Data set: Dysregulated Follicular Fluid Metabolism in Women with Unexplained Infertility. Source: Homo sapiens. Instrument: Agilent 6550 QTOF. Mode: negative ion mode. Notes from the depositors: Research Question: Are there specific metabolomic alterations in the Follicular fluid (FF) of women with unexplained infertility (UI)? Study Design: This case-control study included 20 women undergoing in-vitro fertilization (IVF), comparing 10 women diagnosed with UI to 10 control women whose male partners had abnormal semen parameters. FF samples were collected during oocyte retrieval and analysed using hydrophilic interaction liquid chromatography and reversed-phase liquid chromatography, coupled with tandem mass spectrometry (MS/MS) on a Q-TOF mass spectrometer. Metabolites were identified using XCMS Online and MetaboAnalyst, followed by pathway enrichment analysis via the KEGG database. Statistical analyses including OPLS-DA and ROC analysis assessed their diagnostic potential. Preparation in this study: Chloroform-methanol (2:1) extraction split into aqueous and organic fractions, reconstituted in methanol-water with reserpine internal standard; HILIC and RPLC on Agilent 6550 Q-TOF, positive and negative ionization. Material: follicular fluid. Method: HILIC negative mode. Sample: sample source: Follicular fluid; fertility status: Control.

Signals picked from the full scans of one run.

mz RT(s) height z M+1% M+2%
700.996 1098 6.9e2 - - -
719.002 1098 6.8e2 - - -
795.014 1098 6.8e2 - - -
671.005 1098 6.7e2 - - -
682.990 1098 6.0e2 - - -
420.106 1098 5.9e2 - - -
907.004 1098 5.9e2 - - -
877.001 1098 5.5e2 - - -
658.979 1098 5.4e2 - - -
163.000 1100 1.3e3 - - -
793.000 1100 8.4e2 - - -
913.019 1100 7.7e2 - - -
825.001 1100 7.2e2 - - -
733.006 1100 6.5e2 - - -
776.998 1100 5.9e2 - - -
745.000 1100 5.3e2 - - -
929.000 1100 5.1e2 - - -
415.050 1102 9.6e2 - - -
289.061 1102 9.1e2 - - -
792.518 1102 8.8e2 - - -
699.018 1102 8.0e2 - - -
144.966 1102 6.7e2 - - -
839.003 1102 6.5e2 - - -
889.002 1102 6.5e2 - - -
590.993 1102 6.1e2 - - -
909.012 1102 6.1e2 - - -
947.028 1102 5.3e2 - - -
588.990 1102 4.8e2 - - -
343.064 1105 1.1e3 - - -
931.014 1105 7.3e2 - - -
761.000 1105 7.3e2 - - -
875.008 1105 6.9e2 - - -
649.003 1105 6.7e2 - - -
789.009 1105 6.4e2 - - -
608.981 1105 5.9e2 - - -
995.019 1105 5.7e2 - - -
811.006 1107 7.8e2 - - -
863.015 1107 7.6e2 - - -
667.005 1107 7.3e2 - - -
803.010 1107 7.0e2 - - -
